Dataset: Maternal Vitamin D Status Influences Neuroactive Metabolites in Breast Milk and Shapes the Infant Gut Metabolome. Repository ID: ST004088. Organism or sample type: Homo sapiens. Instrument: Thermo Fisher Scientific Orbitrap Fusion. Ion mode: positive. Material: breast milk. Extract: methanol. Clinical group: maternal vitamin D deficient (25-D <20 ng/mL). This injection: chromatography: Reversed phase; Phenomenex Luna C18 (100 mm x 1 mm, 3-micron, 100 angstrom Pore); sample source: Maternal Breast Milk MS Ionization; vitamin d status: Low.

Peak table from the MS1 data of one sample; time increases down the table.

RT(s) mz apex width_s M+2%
2120 134.4770 1.1e4 36 -
2120 382.1799 1.3e4 37 -
2120 200.9910 1.3e4 2 -
2121 110.5218 2.7e4 3 -
2121 200.9957 1.4e4 39 -
2121 138.9904 1.1e4 8 -
2122 371.2279 2.2e4 10 -
2122 158.9651 1.6e4 5 -
2122 130.0080 5.1e4 85 -
2123 371.2895 2.4e4 12 -
2123 371.2802 2.0e4 3 -
2123 143.0396 3.1e4 92 -
2123 372.3025 2.0e4 13 -
2123 371.3522 1.6e4 4 -
2123 517.0001 1.4e4 41 -
2123 371.2514 1.1e4 18 -
2124 110.5218 2.7e4 4 -
2124 372.3318 2.1e4 5 -
2126 138.9953 8.3e4 64 -
2126 371.2964 4.2e4 4 -
2126 142.0224 1.3e4 40 -
2127 145.0352 1.7e4 40 -
2127 622.8615 1.4e4 22 -
2128 122.9641 3.3e4 59 -
2130 254.6492 2.5e4 31 -
2130 155.9745 3.0e4 107 -
2131 371.2996 1.0e5 8 -
2131 542.9854 1.4e4 31 -
2132 371.3666 2.8e4 29 -
2133 158.9573 1.5e4 7 -
2133 354.1362 8.3e4 74 -
2133 148.9584 1.9e4 36 -
2133 200.9912 1.5e4 11 -
2134 541.9824 6.9e4 40 -
2134 545.9535 5.8e4 41 -
2134 371.2273 2.2e4 9 -
2134 109.0225 2.0e4 51 -
2134 155.9873 1.3e4 48 -
2134 301.8883 1.3e4 68 -
2134 136.4626 1.2e4 28 -
2134 489.2457 1.1e4 78 -
2135 147.9705 4.5e4 45 -
2135 371.3613 1.7e4 3 -
2135 152.9950 9.0e4 73 -
2135 517.9586 4.2e4 43 -
2135 242.0110 3.8e4 68 -
2135 186.9601 2.1e4 17 -
2135 110.5218 2.5e4 5 -
2135 208.4198 1.4e4 9 -
2136 180.9898 3.4e4 70 -
2136 371.2628 2.3e4 7 -
2136 329.4549 1.5e4 33 -
2137 275.8887 2.8e4 76 -
2137 287.8888 2.0e4 53 -
2137 186.9511 1.9e4 16 -
2137 158.9568 1.7e4 4 -
2137 197.0008 1.2e4 50 -
2138 114.9671 3.7e4 72 -
2138 153.0110 3.5e4 64 -
2138 371.3404 2.9e4 5 -
2138 371.2663 1.9e4 6 -
2138 371.2314 1.6e4 4 -
2139 170.4693 1.4e4 38 -
2139 371.3996 1.7e4 9 -
2141 167.9820 6.0e4 80 -
2141 170.9778 2.4e4 67 -
2141 372.3038 2.2e4 7 -
2141 142.9591 1.2e4 52 -
2141 254.1476 6.0e4 55 -
2141 371.3539 1.5e4 25 -
2142 276.8966 3.1e4 70 -
2142 183.9885 2.9e4 71 -
2142 177.9753 1.1e4 48 -
2143 183.9857 1.4e4 63 -
2143 369.3193 1.5e4 17 -
2143 371.3605 1.4e4 6 -
2144 302.8961 1.3e4 44 -
2144 112.5197 1.2e4 5 -
2146 371.3711 1.5e4 12 -
2146 155.9936 6.7e4 70 -
2146 517.2405 3.1e4 83 -
2146 258.8864 2.9e4 69 -
2146 135.9922 2.4e4 62 -
2146 372.3321 2.3e4 16 -
2146 160.9656 1.8e4 75 -
2146 187.9532 1.2e4 58 -
2147 371.3646 3.0e4 4 -
2147 145.9296 2.5e4 67 -
2147 197.9925 1.7e4 73 -
2147 200.9913 1.7e4 19 -
2147 198.0851 1.6e4 30 -
2147 355.1393 1.6e4 56 -
2147 372.2998 1.4e4 21 -
2147 111.9684 9.3e4 87 -
2147 304.8914 7.4e4 73 -
2147 141.9833 9.4e4 3 -
2147 371.3353 4.4e4 5 -
2147 158.9644 1.5e4 24 -
2148 303.0583 2.7e4 88 -
2148 129.9790 1.2e4 67 -
2148 126.9555 4.7e4 85 -
2148 294.8627 4.6e4 85 -
2148 170.9807 4.2e4 76 -
2149 236.9386 6.7e4 100 -
2149 488.2424 4.4e4 81 -
2149 186.9509 1.4e4 3 -
2151 371.2927 2.7e4 8 -
2151 371.4047 1.6e4 3 -
2151 112.5195 1.2e4 4 -
2151 371.3527 1.2e4 17 -
2152 127.9668 3.5e4 78 -
2152 110.5218 2.2e4 6 -
2152 494.8110 3.5e4 56 -
2152 244.9980 1.5e4 60 -
2153 217.9566 2.3e4 43 -
2153 299.9125 1.7e4 60 -
2153 372.3034 1.7e4 4 -
2153 117.9347 1.8e4 65 -
2154 232.9801 4.7e4 77 -
2154 186.9511 2.2e4 16 -
2154 141.9833 8.7e4 35 -
2154 303.8836 8.4e4 74 -
2154 284.2067 1.5e4 38 -
2155 188.9604 2.9e4 78 -
2155 144.9660 1.6e4 56 -
2155 187.9567 7.4e4 84 -
2155 296.8596 1.3e4 67 -
2156 186.9611 2.5e4 65 -
2156 158.9652 2.2e4 27 -
2156 371.3447 2.1e4 8 -
2156 211.4382 1.4e4 33 -
2157 371.2979 6.8e4 5 -
2157 159.9647 8.0e4 83 -
2157 110.5217 1.8e4 4 -
2157 200.9911 1.7e4 7 -
2157 408.7868 1.4e4 55 -
2158 158.9573 1.8e4 13 -
2159 350.9660 1.5e4 65 -
2159 371.2655 2.2e4 20 -
2159 129.9542 1.6e4 79 -
2159 449.8134 1.5e4 46 -
2161 371.2794 1.4e4 7 -
2161 371.3638 2.4e4 9 -
2161 181.9509 1.4e4 117 -
2162 110.5217 1.7e4 3 -
2162 372.3320 2.2e4 4 -
2162 174.9766 1.8e4 92 -
2163 372.3029 2.4e4 4 -
2163 371.2264 1.7e4 3 -
2163 148.9770 7.9e4 113 -
2163 371.2606 1.8e4 8 -
2163 471.2397 1.8e4 62 -
2163 217.9566 2.2e4 18 -
2163 254.9492 1.5e4 88 -
2164 371.4014 1.8e4 11 -
2164 371.2316 1.4e4 1 -
2165 171.9930 8.9e4 100 -
2165 371.3476 1.7e4 5 -
2165 371.2804 1.3e4 15 -
2166 230.9460 1.3e4 54 -
2166 372.3016 1.8e4 9 -
2166 186.9620 2.1e4 3 -
2167 186.9510 1.6e4 4 -
2168 110.5217 1.4e4 4 -
2169 371.2886 2.8e4 11 -
2169 371.3441 2.3e4 16 -
2169 158.9650 1.9e4 13 -
2171 372.3034 2.2e4 3 -
2171 158.9575 1.4e4 14 -
2172 191.9716 1.3e4 69 -
2173 371.2626 2.6e4 4 -
2174 158.9650 1.7e4 6 -
2174 110.5218 1.6e4 21 -
2175 371.2918 1.9e4 9 -
2175 190.9931 2.0e4 58 -
2175 371.3980 1.4e4 5 -
2175 371.3786 1.1e4 10 -
2176 371.3648 2.4e4 12 -
2177 200.9913 1.4e4 7 -
2177 371.2283 1.8e4 9 -
2178 201.9757 5.3e4 32 -
2178 295.8519 1.5e4 68 -
2178 113.9660 1.2e4 11 -
2178 371.3481 1.4e4 7 -
2179 371.3004 9.3e4 8 -
2179 192.9222 1.5e4 12 -
2180 371.3530 1.5e4 3 -
2180 162.9982 1.4e4 49 -
2181 242.9824 1.9e4 87 -
2181 217.9566 1.9e4 4 -
2181 167.9771 1.2e4 65 -
2182 371.2306 1.3e4 6 -
2183 372.3036 2.2e4 9 -
2183 186.9511 1.3e4 2 -
2184 371.3349 6.6e4 3 -
2185 158.9648 1.6e4 10 -
2186 217.9565 2.0e4 12 -
2186 158.9652 1.7e4 21 -
2187 138.9908 1.2e4 10 -
2187 369.3196 2.3e4 3 -
2188 371.4002 1.5e4 5 -
2189 369.3124 1.4e4 4 -
2189 371.3630 2.6e4 4 -
2190 201.9757 7.1e4 12 -
2190 183.9883 1.4e4 5 -
2191 293.8549 4.2e4 70 -
2191 371.2583 1.3e4 7 -
2192 176.9521 2.1e4 36 -
2192 371.4021 1.9e4 7 -
2192 186.9511 1.4e4 4 -
2193 158.9573 1.2e4 3 -
2193 174.9534 9.0e4 76 -
2193 173.9597 1.3e4 47 -
2194 217.1070 1.2e4 5 -
2194 284.8339 3.5e4 21 -
2195 371.2281 2.2e4 17 -
2195 371.3630 2.2e4 3 -
2195 176.9539 1.4e4 39 -
2195 133.9269 1.3e4 27 -
2195 304.7970 2.2e4 10 -
2195 170.9610 2.0e4 49 -
2195 315.8316 1.9e4 9 -
2195 312.8288 1.4e4 19 -
2196 174.9567 5.9e4 45 -
2196 149.9404 3.2e4 30 -
2196 337.7948 2.8e4 8 -
2196 371.3482 1.8e4 9 -
2196 324.8527 1.8e4 13 -
2196 314.8246 1.3e4 11 -
2196 151.9374 1.2e4 30 -
2197 286.8309 2.0e4 21 -
2197 317.8287 1.5e4 10 -
2197 189.9591 1.4e4 15 -
2197 178.9245 1.1e4 20 -
2198 176.9274 2.9e4 23 -
2198 302.8001 2.5e4 9 -
2198 339.7916 2.0e4 7 -
2198 316.8210 1.3e4 8 -
2198 335.7982 2.0e4 7 -
2198 326.8496 1.2e4 15 -
2199 372.3032 2.4e4 8 -
2200 131.9298 4.0e4 37 -
2200 171.1015 1.2e4 4 -
2201 371.2601 1.7e4 6 -
2202 371.2665 1.8e4 5 -
2203 371.3652 2.2e4 8 -
2203 141.9833 5.0e4 11 -
2204 371.3484 2.0e4 6 -
2206 371.3003 9.8e4 2 -
2207 371.3398 3.3e4 6 -
2207 372.3326 2.2e4 3 -
2208 371.2850 2.4e4 3 -
2209 371.2928 2.5e4 7 -
2209 321.8817 1.4e4 10 -
2210 275.8888 4.5e4 11 -
2210 176.9593 2.4e4 12 -
2210 158.9488 2.9e4 12 -
2210 371.3580 1.7e4 5 -
2210 175.9515 1.7e4 12 -
2210 205.9687 1.2e4 11 -
2211 320.8738 3.2e4 12 -
2211 220.9365 1.3e4 6 -
2211 178.9597 1.7e4 13 -
2211 197.9800 1.2e4 10 -
2212 203.9712 8.2e4 16 -
2212 371.2255 1.3e4 7 -
2212 184.0030 1.2e4 14 -
2212 203.9464 2.0e4 11 -
2213 372.3036 1.9e4 6 -
2214 371.2901 2.3e4 6 -
2214 371.3526 1.2e4 4 -
2215 371.2617 1.3e4 4 -
2216 371.3482 1.9e4 5 -
2216 371.2929 2.2e4 3 -
2217 427.3608 2.5e4 60 -
2218 371.4030 1.4e4 8 -
2218 371.2666 1.5e4 8 -
2219 369.3188 1.5e4 5 -
2220 171.1016 1.5e4 35 -
2220 371.2568 1.3e4 6 -
2221 371.3005 8.1e4 4 -
2221 371.3774 1.1e4 3 -
2222 371.2282 1.6e4 16 -
2223 371.2625 2.4e4 11 -
2223 371.2824 1.5e4 8 -
2223 371.2918 2.6e4 6 -
2225 371.3652 2.4e4 7 -
2228 372.3034 2.3e4 8 -
2228 371.3791 1.2e4 8 -
2229 371.4008 1.4e4 9 -
2231 371.3445 2.6e4 9 -
2231 371.2838 1.5e4 9 -
2232 183.9885 1.7e4 37 -
2234 372.3038 2.6e4 8 -
2235 371.4006 1.7e4 9 -
2236 371.3498 1.7e4 12 -
2237 371.3570 1.5e4 10 -
2237 369.3194 1.2e4 5 -
2239 371.2967 3.7e4 5 -
2240 371.2662 2.7e4 9 -
2240 371.2285 1.8e4 15 -
2242 372.3322 2.3e4 5 -
2243 371.2257 1.3e4 3 -
2245 369.3192 1.3e4 18 -
2245 371.3561 1.2e4 30 -
2247 371.3629 1.4e4 5 -
2248 170.9804 1.1e4 8 -
2249 371.3006 8.1e4 7 -
2250 371.4003 1.6e4 37 -
2251 183.9885 1.6e4 37 -
2253 371.2605 1.6e4 6 -
2255 371.2789 1.5e4 4 -
2255 372.3036 2.4e4 18 -
2255 371.2254 1.3e4 10 -
2260 371.2642 2.2e4 10 -
2264 369.3195 1.7e4 9 -
2265 186.1852 3.5e4 2 -
2266 371.2843 1.5e4 10 -
2267 165.9829 1.2e4 5 -
2268 171.1016 1.6e4 47 -
2269 371.2265 1.7e4 9 -
2270 371.2872 2.4e4 9 -
2271 165.9828 1.2e4 3 -
2272 371.3656 2.3e4 7 -
2275 372.3037 2.0e4 7 -
2276 371.3670 1.8e4 3 -
2277 371.2791 1.2e4 6 -
2278 371.3003 8.2e4 9 -
2280 371.3538 1.7e4 11 -
2281 369.3193 1.9e4 7 -
2282 371.2636 2.3e4 16 -
2285 372.3036 1.9e4 5 -
2285 371.2288 1.2e4 11 -
2286 371.3683 2.2e4 4 -
2286 201.9757 1.2e4 65 -
2287 371.4012 1.7e4 19 -
2290 183.9884 1.4e4 6 -
2292 371.3006 9.9e4 18 -
2292 171.1016 1.6e4 6 -
2292 165.9829 1.3e4 34 -
2295 371.2265 1.6e4 25 -
2296 371.3365 4.1e4 7 -
2296 372.3036 1.9e4 3 -
2297 371.3562 1.1e4 4 -
2298 371.3523 1.3e4 6 -
2299 372.3009 1.7e4 16 -
2300 183.9883 1.3e4 8 -
2304 371.2611 1.7e4 8 -
2305 183.9883 1.2e4 8 -
2305 371.2667 2.0e4 3 -
2305 371.2826 2.0e4 7 -
2305 371.3485 1.6e4 15 -
2307 371.3661 2.4e4 7 -
2307 371.2882 1.5e4 10 -
2307 371.2312 1.2e4 4 -
2309 372.3037 2.3e4 13 -
2310 371.3516 1.2e4 10 -
2310 371.2708 1.2e4 17 -
2311 371.2651 1.9e4 3 -
2317 369.3190 1.8e4 8 -
2319 371.2791 1.3e4 8 -
2321 371.2289 1.6e4 38 -
2322 371.3648 2.3e4 2 -
2323 371.2923 2.6e4 9 -
2323 371.3493 1.3e4 16 -
2323 183.9885 1.3e4 16 -
2326 371.2673 1.5e4 7 -
2327 371.3005 8.5e4 4 -
2327 371.3683 2.1e4 8 -
2328 371.2966 3.5e4 3 -
2328 165.9829 1.2e4 12 -
2329 371.3983 1.2e4 9 -
2332 371.3556 1.2e4 12 -
2333 372.3037 1.9e4 6 -
2335 371.3445 2.1e4 4 -
2336 371.2632 2.0e4 5 -
2336 371.3635 1.7e4 8 -
2339 372.3031 2.1e4 3 -
2341 371.3668 2.4e4 7 -
2347 371.3001 8.4e4 4 -
2349 371.2682 1.5e4 3 -
2351 371.3003 9.3e4 8 -
2351 371.4017 1.6e4 14 -
2355 369.3196 1.4e4 7 -
2358 371.2303 1.3e4 16 -
2359 371.2927 2.2e4 4 -
2361 371.3676 1.8e4 5 -
2364 371.3663 2.0e4 7 -
